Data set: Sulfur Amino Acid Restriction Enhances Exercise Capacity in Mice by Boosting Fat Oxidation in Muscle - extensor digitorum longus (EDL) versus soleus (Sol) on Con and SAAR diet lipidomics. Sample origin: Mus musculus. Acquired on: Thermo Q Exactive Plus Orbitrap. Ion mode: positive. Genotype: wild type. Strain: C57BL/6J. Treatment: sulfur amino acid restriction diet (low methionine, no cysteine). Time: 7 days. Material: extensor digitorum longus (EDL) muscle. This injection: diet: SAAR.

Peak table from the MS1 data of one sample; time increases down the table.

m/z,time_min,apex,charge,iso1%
718.295,15.86,1.3e5,-,-
693.567,15.88,2.0e5,-,-
770.762,15.88,1.6e5,-,-
769.737,15.88,1.3e5,-,-
739.413,15.88,1.0e5,-,-
440.358,15.88,9.5e4,-,-
785.679,15.88,9.2e4,-,-
558.434,15.91,1.8e5,-,-
916.905,15.91,1.0e5,-,-
541.407,15.91,8.5e4,-,-
874.761,15.91,7.9e4,-,-
844.645,15.91,7.7e4,-,-
847.733,15.93,1.0e5,-,-
861.747,15.93,8.6e4,-,-
837.263,15.95,2.9e5,1,71
828.300,15.95,2.7e5,1,58
780.589,15.95,2.6e5,-,-
611.627,15.95,1.7e5,-,-
786.253,15.95,1.3e5,-,-
537.488,15.95,1.2e5,-,-
256.263,15.95,7.5e4,-,-
823.248,15.98,2.2e5,1,70
615.497,15.98,1.6e5,-,-
714.587,15.98,1.5e5,-,-
812.707,15.98,8.4e4,-,-
474.306,16.00,8.2e4,-,-
684.557,16.03,2.0e5,1,58
753.568,16.03,1.8e5,-,-
766.654,16.03,1.4e5,-,-
361.326,16.03,1.2e5,-,-
576.465,16.03,8.3e4,-,-
448.350,16.03,6.4e4,-,-
539.542,16.03,6.4e4,-,-
694.570,16.05,8.8e4,-,-
559.437,16.05,7.0e4,-,-
399.358,16.05,6.4e4,-,-
804.589,16.07,2.9e5,1,56
792.670,16.07,2.5e5,1,62
660.556,16.07,1.4e5,-,-
919.879,16.10,1.6e5,1,57
641.511,16.10,1.3e5,-,-
628.512,16.10,1.3e5,-,-
842.663,16.10,1.2e5,-,-
837.681,16.10,1.2e5,-,-
826.571,16.10,8.0e4,-,-
614.497,16.10,7.0e4,-,-
598.540,16.12,1.4e5,-,-
748.766,16.12,1.2e5,-,-
823.665,16.12,1.2e5,-,-
728.588,16.12,7.5e4,-,-
533.404,16.14,1.3e5,-,-
501.408,16.14,7.3e4,-,-
860.667,16.14,6.3e4,-,-
279.231,16.17,5.9e4,-,-
711.380,16.19,3.2e5,1,29
344.315,16.19,7.9e4,-,-
357.147,16.19,6.5e4,-,-
726.708,16.19,6.3e4,-,-
742.619,16.21,1.1e5,-,-
782.696,16.21,1.1e5,-,-
600.468,16.21,6.5e4,-,-
751.682,16.24,1.8e5,1,49
386.341,16.24,1.6e5,-,-
765.698,16.24,1.4e5,1,66
727.682,16.24,1.4e5,-,-
594.582,16.24,9.1e4,-,-
795.707,16.24,8.6e4,-,-
453.225,16.24,7.6e4,-,-
517.256,16.24,7.5e4,-,-
691.611,16.26,2.0e5,1,52
698.255,16.26,2.0e5,1,53
985.910,16.26,1.9e5,-,-
808.663,16.26,1.8e5,-,-
989.862,16.26,9.3e4,-,-
600.520,16.26,9.2e4,-,-
828.690,16.26,7.9e4,-,-
790.589,16.26,7.9e4,-,-
828.755,16.26,6.9e4,-,-
591.496,16.28,2.9e5,1,36
626.591,16.28,7.8e4,-,-
688.984,16.28,6.7e4,-,-
647.643,16.28,6.5e4,-,-
834.679,16.31,1.6e5,-,-
531.271,16.31,7.9e4,-,-
728.603,16.31,7.7e4,-,-
572.450,16.33,1.9e5,-,-
813.701,16.33,1.4e5,-,-
756.635,16.33,1.3e5,-,-
799.691,16.35,1.4e5,-,-
761.589,16.35,8.7e4,-,-
675.677,16.35,7.7e4,-,-
378.212,16.35,5.6e4,-,-
617.511,16.38,2.5e5,-,-
820.663,16.38,1.8e5,-,-
878.890,16.38,8.4e4,-,-
792.735,16.38,7.0e4,-,-
911.283,16.40,2.2e5,-,-
912.284,16.40,2.0e5,1,63
902.319,16.40,2.0e5,1,77
914.319,16.40,1.3e5,1,60
640.587,16.40,1.2e5,-,-
339.289,16.40,1.2e5,-,-
860.271,16.40,1.1e5,-,-
873.267,16.40,9.7e4,-,-
772.614,16.40,8.3e4,-,-
787.712,16.40,7.1e4,-,-
897.267,16.42,2.1e5,1,81
694.635,16.42,1.4e5,-,-
712.609,16.45,1.4e5,1,55
631.516,16.45,8.2e4,-,-
577.519,16.47,1.9e5,-,-
642.528,16.47,1.0e5,-,-
821.743,16.47,9.1e4,-,-
812.760,16.47,8.8e4,-,-
284.331,16.47,6.4e4,-,-
648.629,16.49,1.1e5,-,-
596.598,16.49,1.0e5,-,-
352.321,16.49,8.7e4,-,-
626.535,16.49,8.7e4,-,-
948.934,16.49,8.5e4,1,85
520.436,16.49,7.2e4,-,-
399.358,16.49,7.0e4,-,-
841.715,16.52,1.0e5,-,-
738.623,16.52,7.6e4,-,-
502.337,16.52,6.8e4,-,-
490.337,16.54,7.3e4,-,-
686.572,16.56,2.3e5,-,-
767.442,16.56,1.3e5,-,-
795.474,16.56,1.2e5,-,-
600.556,16.56,1.2e5,-,-
758.605,16.56,1.1e5,-,-
736.817,16.56,8.7e4,-,-
755.436,16.56,8.4e4,-,-
664.644,16.56,7.6e4,-,-
640.535,16.56,7.1e4,-,-
671.329,16.56,6.7e4,-,-
792.735,16.56,6.2e4,-,-
746.327,16.59,1.3e5,-,-
799.768,16.59,9.3e4,-,-
700.672,16.59,8.3e4,-,-
691.979,16.59,8.0e4,-,-
334.186,16.59,7.6e4,-,-
667.691,16.61,2.9e5,-,-
692.703,16.61,2.3e5,1,50
603.535,16.61,1.1e5,-,-
615.580,16.61,9.5e4,-,-
717.785,16.61,8.7e4,-,-
311.313,16.61,8.6e4,-,-
710.714,16.63,1.4e5,-,-
643.527,16.63,1.3e5,-,-
652.550,16.63,1.1e5,-,-
451.303,16.63,1.1e5,-,-
534.452,16.63,6.4e4,-,-
656.544,16.66,1.0e5,-,-
784.778,16.66,1.0e5,-,-
804.718,16.66,7.2e4,-,-
564.429,16.68,7.8e4,-,-
742.619,16.68,6.8e4,-,-
794.686,16.70,3.1e5,1,55
839.696,16.70,9.2e4,-,-
626.571,16.70,6.5e4,-,-
852.689,16.73,3.2e5,1,46
989.862,16.73,1.6e5,1,62
586.465,16.73,1.2e5,-,-
861.748,16.73,8.4e4,-,-
764.797,16.73,7.5e4,-,-
517.256,16.73,7.1e4,-,-
677.692,16.75,1.7e5,1,41
871.697,16.75,1.3e5,-,-
996.915,16.75,9.9e4,-,-
658.511,16.75,9.0e4,-,-
659.627,16.75,7.1e4,-,-
284.294,16.75,6.8e4,-,-
341.174,16.75,6.3e4,-,-
971.286,16.77,2.2e5,1,83
985.301,16.77,1.6e5,1,88
977.338,16.77,1.4e5,-,-
976.337,16.77,1.3e5,-,-
975.950,16.77,1.2e5,-,-
934.291,16.77,1.0e5,-,-
947.286,16.77,1.0e5,1,88
365.302,16.77,7.6e4,-,-
550.218,16.77,7.3e4,-,-
726.707,16.77,6.8e4,-,-
685.209,16.80,1.3e5,-,-
585.241,16.80,7.6e4,-,-
829.716,16.80,7.5e4,-,-
678.567,16.82,1.1e5,-,-
842.707,16.82,1.1e5,-,-
420.246,16.82,6.5e4,-,-
974.948,16.84,1.7e5,-,-
664.551,16.84,1.0e5,-,-
687.205,16.84,9.7e4,-,-
744.680,16.84,8.1e4,-,-
479.281,16.84,8.1e4,-,-
383.399,16.84,7.4e4,-,-
815.779,16.87,1.4e5,-,-
664.588,16.87,9.0e4,-,-
440.358,16.87,7.2e4,-,-
441.188,16.87,5.8e4,-,-
836.695,16.89,2.8e5,1,62
798.781,16.89,2.7e5,1,57
684.562,16.89,7.8e4,-,-
739.412,16.91,3.1e5,1,33
795.707,16.91,7.7e4,-,-
640.536,16.91,7.4e4,-,-
870.694,16.94,2.5e5,-,-
622.613,16.94,2.3e5,1,48
572.450,16.94,6.4e4,-,-
289.293,16.96,7.5e4,-,-
628.551,16.98,2.4e5,1,38
696.650,16.98,1.3e5,-,-
630.617,16.98,9.7e4,-,-
619.527,17.01,1.5e5,-,-
858.694,17.01,1.4e5,-,-
826.713,17.01,1.0e5,-,-
263.237,17.01,7.1e4,-,-
704.581,17.03,9.1e4,-,-
671.329,17.03,8.1e4,-,-
424.217,17.03,7.2e4,-,-
352.321,17.06,7.5e4,-,-
425.173,17.08,8.1e4,-,-
790.589,17.08,7.0e4,-,-
640.587,17.10,2.8e5,-,-
792.671,17.10,9.5e4,-,-
256.263,17.10,7.6e4,-,-
816.639,17.10,7.4e4,-,-
462.265,17.10,6.5e4,-,-
654.567,17.13,2.1e5,1,46
856.723,17.13,1.1e5,-,-
934.880,17.13,7.9e4,-,-
365.302,17.13,7.0e4,-,-
534.452,17.13,6.9e4,-,-
804.718,17.15,8.9e4,-,-
371.162,17.15,8.6e4,-,-
585.241,17.17,8.9e4,-,-
371.315,17.17,8.7e4,-,-
334.186,17.17,6.9e4,-,-
675.678,17.17,6.4e4,-,-
671.343,17.20,8.9e4,-,-
728.588,17.20,8.8e4,-,-
860.667,17.20,6.8e4,-,-
621.629,17.22,1.2e5,-,-
774.355,17.22,9.0e4,-,-
879.893,17.22,8.1e4,-,-
502.337,17.22,7.5e4,-,-
995.912,17.24,2.3e5,1,61
344.228,17.24,1.1e5,-,-
783.467,17.24,9.7e4,-,-
691.979,17.24,8.8e4,-,-
327.201,17.24,8.3e4,-,-
689.981,17.24,7.9e4,-,-
701.026,17.24,7.7e4,-,-
283.282,17.24,7.5e4,-,-
708.733,17.24,7.4e4,-,-
722.750,17.24,6.6e4,-,-
636.629,17.27,1.4e5,-,-
823.507,17.27,1.4e5,-,-
795.474,17.27,1.4e5,-,-
778.722,17.27,1.4e5,-,-
785.680,17.29,9.3e4,-,-
792.736,17.29,7.3e4,-,-
600.480,17.29,6.8e4,-,-
269.099,17.29,6.4e4,-,-
894.692,17.31,1.4e5,1,61
799.694,17.31,1.0e5,-,-
902.745,17.31,1.0e5,-,-
540.447,17.31,9.9e4,-,-
614.274,17.31,8.1e4,-,-
965.864,17.31,7.5e4,-,-
322.318,17.31,5.7e4,-,-
878.890,17.34,1.0e5,-,-
357.147,17.34,9.1e4,-,-
423.177,17.34,6.1e4,-,-
831.774,17.38,1.2e5,-,-
892.906,17.38,8.8e4,-,-
490.316,17.38,8.3e4,-,-
688.984,17.38,7.7e4,-,-
631.517,17.38,7.5e4,-,-
830.663,17.41,2.1e5,1,50
506.348,17.41,7.1e4,-,-
682.486,17.41,7.0e4,-,-
865.552,17.41,6.5e4,-,-
706.597,17.43,2.6e5,-,-
905.909,17.43,1.7e5,-,-
774.662,17.43,1.4e5,-,-
697.538,17.43,1.3e5,-,-
639.582,17.43,9.5e4,-,-
490.301,17.43,6.8e4,-,-
675.555,17.45,9.7e4,-,-
334.186,17.45,7.4e4,-,-
516.353,17.45,6.2e4,-,-
504.317,17.45,5.7e4,-,-
709.581,17.48,7.0e4,-,-
878.744,17.50,1.5e5,-,-
928.760,17.50,1.1e5,-,-
767.443,17.52,3.2e5,1,34
904.905,17.52,2.6e5,-,-
556.530,17.52,9.3e4,-,-
407.163,17.52,7.6e4,-,-
263.237,17.52,6.9e4,-,-
726.708,17.52,6.8e4,-,-
650.645,17.55,2.6e5,1,43
674.289,17.55,8.5e4,-,-
675.677,17.55,7.4e4,-,-
361.327,17.55,7.3e4,-,-
550.359,17.55,6.7e4,-,-
392.227,17.55,5.5e4,-,-
752.520,17.57,1.2e5,-,-
778.535,17.57,1.1e5,-,-
289.293,17.57,9.2e4,-,-
766.535,17.59,1.5e5,-,-
647.558,17.59,1.0e5,-,-
724.682,17.59,7.9e4,-,-
311.313,17.59,7.6e4,-,-
432.280,17.59,7.0e4,-,-
284.294,17.59,6.5e4,-,-
607.566,17.62,2.6e5,1,43
924.860,17.62,9.6e4,-,-
717.785,17.62,8.9e4,-,-
688.984,17.62,7.6e4,-,-
679.635,17.62,7.4e4,-,-
625.576,17.62,6.7e4,-,-
602.355,17.62,6.3e4,-,-
444.332,17.64,7.8e4,-,-
684.562,17.64,7.6e4,-,-
536.343,17.64,6.9e4,-,-
422.253,17.64,6.9e4,-,-
460.290,17.64,6.6e4,-,-
434.275,17.64,6.0e4,-,-
765.763,17.66,8.3e4,-,-
518.369,17.66,7.7e4,-,-
488.322,17.66,7.5e4,-,-
930.921,17.69,1.2e5,1,59
272.185,17.69,7.9e4,-,-
904.694,17.71,6.3e4,-,-
696.686,17.73,1.1e5,-,-
283.282,17.73,7.7e4,-,-
478.301,17.73,7.6e4,-,-
930.776,17.76,3.1e5,1,60
792.605,17.78,2.4e5,1,57
349.180,17.78,8.1e4,-,-
664.644,17.78,7.8e4,-,-
467.205,17.78,7.6e4,-,-
744.593,17.80,2.9e5,1,58
544.509,17.80,2.2e5,1,45
705.500,17.80,1.8e5,-,-
779.593,17.80,1.0e5,-,-
401.211,17.80,9.2e4,-,-
620.519,17.80,7.3e4,-,-
806.621,17.83,1.7e5,1,61
823.506,17.83,1.4e5,-,-
851.537,17.83,1.4e5,-,-
787.711,17.83,1.1e5,-,-
641.598,17.83,8.4e4,-,-
816.639,17.83,8.3e4,-,-
722.505,17.83,7.6e4,-,-
335.165,17.83,7.5e4,-,-
804.889,17.83,6.8e4,-,-
731.658,17.83,6.3e4,-,-
279.231,17.85,8.9e4,-,-
304.299,17.85,7.9e4,-,-
290.159,17.85,7.4e4,-,-
476.286,17.85,7.1e4,-,-
860.952,17.87,2.8e5,-,-
694.600,17.87,1.4e5,-,-
799.768,17.87,9.6e4,-,-
460.327,17.87,9.3e4,-,-
564.429,17.87,9.2e4,-,-
722.526,17.87,8.8e4,-,-
709.581,17.87,8.7e4,-,-
900.742,17.87,8.0e4,-,-
750.075,17.87,7.3e4,-,-
640.535,17.87,7.0e4,-,-
814.670,17.90,3.2e5,1,62
880.760,17.90,1.3e5,-,-
684.563,17.90,9.7e4,-,-
893.909,17.92,1.6e5,-,-
256.263,17.92,7.5e4,-,-
725.608,17.94,9.1e4,-,-
504.353,17.94,8.0e4,-,-
550.359,17.94,7.3e4,-,-
299.164,17.94,7.3e4,-,-
626.592,17.94,7.0e4,-,-
526.280,17.94,7.0e4,-,-
906.776,17.97,2.7e5,1,64
430.258,17.97,9.3e4,-,-
861.955,17.99,1.7e5,-,-
901.805,17.99,9.4e4,-,-
740.708,17.99,8.8e4,-,-
361.326,17.99,8.8e4,-,-
792.736,17.99,8.4e4,-,-
892.906,18.01,1.7e5,-,-
728.587,18.01,7.5e4,-,-
808.478,18.01,7.4e4,-,-
948.915,18.01,6.0e4,-,-
371.162,18.04,8.3e4,-,-
782.696,18.04,7.6e4,-,-
795.474,18.06,3.1e5,-,-
502.337,18.06,9.9e4,-,-
